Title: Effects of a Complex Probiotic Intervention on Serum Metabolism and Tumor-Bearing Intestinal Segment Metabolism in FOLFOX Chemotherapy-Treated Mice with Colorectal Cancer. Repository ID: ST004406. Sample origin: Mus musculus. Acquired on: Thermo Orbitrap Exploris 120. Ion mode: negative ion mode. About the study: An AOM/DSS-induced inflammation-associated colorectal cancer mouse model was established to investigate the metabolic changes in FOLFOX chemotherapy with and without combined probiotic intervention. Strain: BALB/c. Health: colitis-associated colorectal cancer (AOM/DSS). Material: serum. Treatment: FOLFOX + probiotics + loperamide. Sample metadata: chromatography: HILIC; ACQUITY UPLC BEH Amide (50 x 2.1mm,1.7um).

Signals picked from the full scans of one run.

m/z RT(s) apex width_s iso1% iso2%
1053.658 113 1.7e6 6 66 45
460.282 113 1.2e6 4 - -
628.322 113 1.2e6 5 - -
552.329 113 1.2e6 4 32 -
552.306 113 9.5e5 3 - -
777.572 113 8.5e5 4 56 -
450.298 113 8.3e5 4 - -
156.990 113 6.6e5 11 - -
684.346 113 6.0e5 3 - -
248.092 113 5.8e5 21 - -
599.368 113 5.5e5 3 - -
1023.637 113 4.4e5 3 - -
613.383 113 4.3e5 7 - -
80.965 113 4.3e5 3 - -
624.459 113 3.6e5 3 - -
109.040 113 3.4e5 9 - -
541.333 113 3.0e5 3 - -
724.322 113 2.7e5 3 - -
147.029 113 2.0e5 12 - -
650.473 113 2.0e5 3 - -
975.637 113 1.9e5 3 - -
869.551 114 1.8e6 3 - -
664.378 114 1.8e6 3 29 -
528.307 114 1.6e6 5 39 -
1101.655 114 1.4e6 2 - -
594.375 114 9.5e5 3 - -
959.642 114 8.7e5 5 52 -
437.266 114 8.2e5 3 - -
186.088 114 2.8e5 7 - -
1079.665 115 1.6e6 4 - -
211.108 115 8.0e5 21 - -
565.360 115 7.3e5 4 - -
1108.716 115 6.2e5 3 - -
499.245 115 5.3e5 19 - -
999.637 115 4.0e5 3 - -
237.089 115 3.8e5 4 - -
101.061 115 1.8e6 3 - -
1123.689 115 1.5e6 5 - -
101.173 115 1.1e6 3 - -
600.328 115 8.0e5 5 - -
97.040 115 3.1e5 15 - -
886.697 116 1.8e6 3 - -
221.390 116 1.7e6 3 - -
895.530 116 1.5e6 3 - -
98.729 116 1.4e6 4 - -
967.548 116 1.2e6 3 - -
293.175 116 1.1e6 22 - -
221.640 116 9.3e5 3 - -
1091.724 116 5.8e5 6 - -
1089.701 116 4.3e5 5 - -
88.004 116 3.9e5 19 - -
96.837 117 1.4e6 3 - -
158.060 117 5.7e5 19 - -
214.021 117 5.3e5 6 - -
123.902 117 5.3e5 17 - -
854.494 117 9.5e5 4 - -
596.426 117 6.9e5 3 - -
327.232 117 5.3e5 20 - -
520.245 117 4.1e5 15 - -
102.038 117 3.3e5 8 - -
830.494 118 1.6e6 5 - -
566.345 118 1.4e6 5 - -
526.292 118 1.3e6 5 - -
564.329 118 9.9e5 3 - -
249.087 118 8.1e5 3 - -
433.234 118 6.1e5 3 - -
676.322 118 4.5e5 4 - -
119.298 119 9.0e5 3 - -
214.107 119 4.9e5 14 - -
144.066 119 4.8e5 3 - -
1019.605 119 1.8e6 3 62 -
95.615 119 1.6e6 3 - -
576.329 119 1.5e6 5 38 -
537.329 119 1.4e6 4 27 -
806.494 119 1.1e6 7 - -
116.631 119 1.1e6 4 - -
92.612 119 9.9e5 2 - -
133.050 119 8.6e5 5 - -
95.951 119 8.1e5 3 - -
116.742 119 6.7e5 4 - -
138.587 119 6.3e5 4 - -
845.515 119 6.2e5 3 - -
494.323 119 6.0e5 6 - -
1071.659 119 5.6e5 3 - -
275.022 119 3.4e5 5 - -
838.550 119 3.4e5 6 - -
435.249 119 3.2e5 3 - -
294.178 119 2.4e5 3 - -
241.216 119 2.2e5 5 - -
92.837 120 1.5e6 2 - -
568.394 120 1.2e6 4 54 -
1047.658 120 8.8e5 3 - -
284.266 120 7.9e5 23 - -
999.636 120 7.8e5 3 48 -
158.081 120 6.9e5 3 - -
904.563 120 6.1e5 3 - -
210.016 120 4.5e5 5 - -
85.029 120 3.5e5 5 - -
304.235 120 2.6e5 16 - -
227.201 120 2.4e5 5 - -
145.050 120 2.1e5 3 - -
1052.643 121 1.6e6 4 - -
119.034 121 1.5e6 4 - -
652.320 121 1.4e6 3 - -
117.055 121 1.2e6 3 - -
103.035 121 8.9e5 17 - -
409.234 121 8.1e5 5 - -
902.544 121 7.4e5 3 42 -
1035.658 121 5.9e5 3 - -
498.261 121 5.2e5 3 - -
219.174 121 4.9e5 7 - -
109.040 121 4.5e5 5 - -
87.045 121 2.8e5 3 - -
277.216 121 2.0e5 67 - -
116.928 121 1.8e5 4 - -
466.293 121 1.4e6 3 - -
151.060 121 1.2e6 3 - -
395.099 121 9.1e5 4 - -
528.285 121 6.6e5 4 - -
186.113 121 6.4e5 5 - -
526.313 122 1.9e6 3 25 -
570.339 122 1.5e6 3 - -
582.339 122 1.3e6 3 - -
947.606 122 1.1e6 3 47 16
171.027 122 7.3e5 3 - -
217.052 122 4.5e5 4 - -
247.012 122 4.1e5 12 - -
596.391 122 3.8e5 3 - -
538.351 122 2.2e5 3 - -
249.078 123 1.9e6 3 - -
929.559 123 1.1e6 2 - -
92.033 123 1.1e6 2 - -
267.072 123 1.0e6 4 - -
516.321 123 9.4e5 3 30 33
561.253 123 7.1e5 3 - -
543.339 123 6.3e5 3 - -
534.235 123 5.4e5 3 - -
550.209 123 4.6e5 3 - -
786.526 123 4.6e5 5 - -
529.288 123 4.6e5 3 - -
905.564 123 4.5e5 5 - -
617.272 123 4.0e5 6 - -
146.982 123 4.0e5 7 - -
502.268 123 3.7e5 3 - -
241.092 123 2.9e5 3 - -
231.991 123 2.8e5 3 - -
615.277 123 2.2e5 4 - -
148.979 123 1.4e5 6 - -
464.277 123 1.2e5 3 - -
474.261 123 9.5e5 3 - -
537.254 123 7.3e5 3 - -
464.313 123 6.8e5 3 - -
564.289 123 5.4e5 3 - -
553.228 123 5.1e5 3 - -
275.057 123 4.6e5 3 - -
510.235 123 4.2e5 3 - -
632.354 123 3.7e5 5 57 -
239.076 123 1.2e5 3 - -
89.003 124 1.3e6 3 - -
89.032 124 1.2e6 4 - -
610.370 124 9.8e5 5 38 -
291.056 124 7.4e5 5 22 -
450.261 124 7.0e5 3 - -
288.985 124 3.3e5 8 - -
279.998 124 1.5e5 7 - -
901.542 124 1.4e6 3 - -
270.974 124 5.9e5 7 - -
114.024 124 4.6e5 6 - -
516.272 124 3.3e5 4 - -
174.001 124 3.2e5 8 - -
252.979 124 1.9e5 6 - -
281.238 124 1.7e5 4 - -
419.047 124 1.6e5 5 - -
197.807 125 1.7e6 3 - -
115.020 125 1.6e6 5 - -
672.349 125 1.3e6 3 53 -
195.810 125 1.2e6 3 - -
71.013 125 1.1e6 5 - -
179.055 125 1.1e6 4 - -
199.804 125 7.7e5 3 - -
542.344 125 4.8e5 3 - -
397.072 125 4.6e5 3 - -
448.179 125 4.0e5 3 - -
396.075 125 3.9e5 2 - -
297.206 125 3.3e5 4 - -
172.018 125 2.9e5 4 - -
791.590 125 2.4e5 5 - -
189.054 125 2.3e5 3 - -
925.747 125 2.2e5 4 - -
269.087 125 1.7e5 4 - -
144.066 126 8.6e5 3 - -
190.051 126 6.5e5 6 - -
295.190 126 5.0e5 4 - -
642.338 126 4.5e5 3 - -
145.050 126 2.5e5 2 - -
847.585 126 2.1e5 5 - -
846.583 126 2.0e5 5 - -
283.254 126 1.4e5 6 - -
330.202 127 1.0e6 3 - -
594.295 127 5.0e5 2 30 -
621.313 127 4.9e5 3 - -
269.978 127 1.4e5 5 - -
119.946 127 2.6e5 22 - -
542.287 127 1.9e5 3 - -
263.058 127 1.2e5 4 - -
884.535 127 9.3e4 6 - -
295.129 128 1.8e6 3 14 -
540.271 128 1.4e6 3 31 -
620.354 128 4.7e5 3 29 -
285.206 128 3.2e5 4 - -
187.001 128 2.0e5 7 - -
467.300 128 1.3e5 4 - -
247.062 128 1.3e5 12 - -
1099.758 128 1.3e5 3 - -
255.086 128 1.2e5 3 - -
121.944 128 8.5e4 18 - -
146.024 128 7.6e4 9 - -
298.988 128 6.0e4 5 - -
628.381 128 1.1e6 3 35 -
273.170 128 5.2e5 7 20 -
389.289 128 1.6e5 64 - -
761.578 128 1.5e5 7 - -
227.128 128 1.4e5 5 - -
844.604 128 1.3e5 8 - -
395.095 128 1.1e5 2 - -
235.973 128 9.6e4 7 - -
271.154 128 9.6e4 4 - -
256.093 128 7.7e4 4 - -
189.034 128 6.8e4 4 - -
583.334 128 6.3e4 3 - -
88.004 128 6.2e4 5 - -
290.068 128 5.4e4 9 - -
300.065 128 4.9e4 7 - -
249.078 129 1.4e6 4 9 -
151.061 129 6.5e5 5 - -
222.076 129 3.9e5 3 - -
601.345 129 3.3e5 3 44 -
248.081 129 3.2e5 4 - -
574.326 129 2.5e5 3 - -
581.363 129 1.5e5 3 - -
298.069 129 1.5e5 12 - -
186.053 129 1.2e5 5 - -
241.092 129 1.0e5 4 - -
116.928 129 7.2e4 23 - -
243.134 129 7.2e4 3 - -
129.055 129 7.1e4 13 - -
221.799 129 7.0e4 8 - -
840.572 129 5.7e4 10 - -
199.133 129 4.6e4 10 - -
187.097 129 4.5e4 11 - -
624.350 130 3.6e5 3 45 -
296.072 130 3.5e5 5 - -
131.071 130 2.6e5 3 - -
619.456 130 1.6e5 7 - -
597.313 130 1.3e5 3 - -
269.054 130 1.3e5 5 - -
186.087 130 1.1e5 5 - -
311.185 130 9.9e4 5 - -
569.363 130 9.1e4 3 - -
233.077 130 7.2e4 4 - -
220.178 130 7.2e4 6 - -
211.081 130 6.4e4 6 - -
223.797 130 6.3e4 11 - -
83.025 130 5.9e4 9 - -
226.995 130 5.3e4 6 - -
297.279 130 5.1e4 41 - -
842.587 130 4.0e4 11 - -
155.009 131 1.6e6 3 - -
594.339 131 1.4e6 3 31 -
111.020 131 9.6e5 3 - -
216.980 131 8.0e5 3 - -
239.986 131 8.0e5 3 - -
658.333 131 1.3e5 3 - -
566.345 131 1.0e5 5 - -
99.008 131 7.4e4 16 - -
199.169 131 6.6e4 21 - -
762.582 131 5.4e4 6 - -
275.185 131 3.7e4 3 - -
158.081 131 3.7e4 9 - -
283.190 131 9.0e5 6 18 -
445.076 131 8.5e5 3 22 -
215.053 131 3.7e5 3 - -
147.066 131 3.4e5 3 - -
245.083 131 2.8e5 3 - -
508.071 131 2.5e5 3 - -
185.042 131 2.3e5 2 - -
816.573 131 2.0e5 8 43 -
241.118 131 1.9e5 3 - -
105.044 131 1.8e5 2 - -
641.089 131 1.8e5 66 39 -
158.060 131 1.8e5 6 - -
231.027 131 1.2e5 4 - -
417.321 131 1.2e5 63 - -
160.061 131 1.2e5 4 - -
818.587 131 7.9e4 5 - -
90.009 131 5.5e4 9 - -
239.059 131 4.7e4 12 - -
872.691 131 4.6e4 11 - -
664.345 131 3.8e4 4 - -
246.066 131 3.7e4 6 - -
120.020 131 3.2e4 11 - -
141.016 132 1.5e6 7 6 -
570.339 132 1.3e6 3 32 -
189.040 132 1.2e6 3 - -
287.057 132 4.6e5 4 - -
600.350 132 3.0e5 3 - -
231.067 132 2.7e5 4 - -
109.040 132 2.6e5 10 - -
596.353 132 2.2e5 5 - -
133.050 132 1.4e5 4 - -
546.295 132 1.0e5 3 - -
443.255 132 1.0e5 3 - -
573.315 132 9.9e4 4 - -
592.323 132 9.7e4 3 - -
552.329 132 9.5e4 3 - -
162.982 132 8.7e4 38 - -
230.071 132 7.8e4 2 - -
369.227 132 5.3e4 5 - -
144.045 132 5.0e4 9 - -
470.274 132 4.3e4 3 - -
172.029 132 4.2e4 13 - -
496.303 133 7.9e5 3 38 10
255.159 133 7.0e5 4 14 -
257.175 133 2.0e5 4 - -
492.272 133 1.4e5 2 - -
243.898 133 7.4e4 13 - -
604.287 133 5.3e4 9 - -
143.107 133 4.9e4 17 - -
253.020 133 3.7e4 24 - -
302.054 133 6.8e5 4 - -
277.111 133 3.3e5 3 - -
634.334 133 1.8e5 4 40 -
415.196 133 1.4e5 2 - -
423.165 133 9.9e4 3 - -
157.011 133 8.5e4 3 - -
167.034 133 7.5e4 3 - -
635.282 133 5.8e4 8 - -
245.894 133 4.2e4 7 - -
187.009 133 3.6e4 6 - -
90.027 134 1.4e6 2 - -
540.329 134 1.9e5 4 26 -
127.001 134 1.8e5 6 - -
117.055 134 1.7e5 6 - -
187.027 134 1.5e5 2 - -
556.324 134 1.4e5 4 - -
279.126 134 1.1e5 3 - -
293.105 134 7.8e4 3 - -
232.997 134 6.4e4 5 - -
636.348 134 6.1e4 5 - -
556.266 134 5.2e4 5 - -
135.894 134 4.8e4 16 - -
622.335 134 4.6e4 4 - -
802.558 134 4.5e4 4 - -
747.563 134 3.1e4 3 - -
157.086 134 2.9e4 18 - -
669.083 134 2.8e4 3 - -
134.894 135 3.1e5 18 - -
263.094 135 2.6e5 4 - -
165.076 135 1.6e5 4 - -
136.891 135 1.3e5 18 - -
564.329 135 9.0e4 4 - -
173.025 135 8.8e4 13 - -
188.971 135 7.9e4 4 - -
169.833 135 5.5e4 9 - -
213.007 135 5.2e4 3 - -
830.589 135 4.6e4 4 - -
243.967 135 4.5e4 4 - -
73.029 135 1.3e6 3 - -
214.076 135 7.0e5 3 - -
202.987 135 2.2e5 6 - -
284.124 135 1.5e5 3 - -
387.238 135 1.0e5 3 - -
105.044 135 8.7e4 2 - -
251.201 135 3.0e4 4 - -
171.946 135 2.8e4 6 - -
242.077 136 1.5e6 4 10 2
306.057 136 1.3e6 4 8 -
90.027 136 9.9e5 4 - -
328.039 136 5.3e5 4 8 -
299.076 136 2.5e5 3 - -
288.083 136 2.2e5 4 - -
253.144 136 1.9e5 7 - -
188.092 136 1.4e5 2 - -
278.054 136 1.2e5 4 - -
153.030 136 1.2e5 4 - -
344.013 136 1.1e5 4 - -
285.170 136 1.0e5 4 - -
158.118 136 1.0e5 4 - -
301.020 136 1.0e5 4 - -
183.041 136 9.2e4 3 - -
532.266 136 8.6e4 4 - -
302.098 136 8.1e4 4 - -
332.109 136 7.5e4 3 - -
189.113 136 7.3e4 4 - -
596.319 136 6.3e4 3 - -
229.144 136 5.6e4 3 - -
355.075 136 5.4e4 3 - -
305.073 136 5.1e4 4 - -
303.017 136 4.6e4 3 - -
225.185 136 4.4e4 11 - -
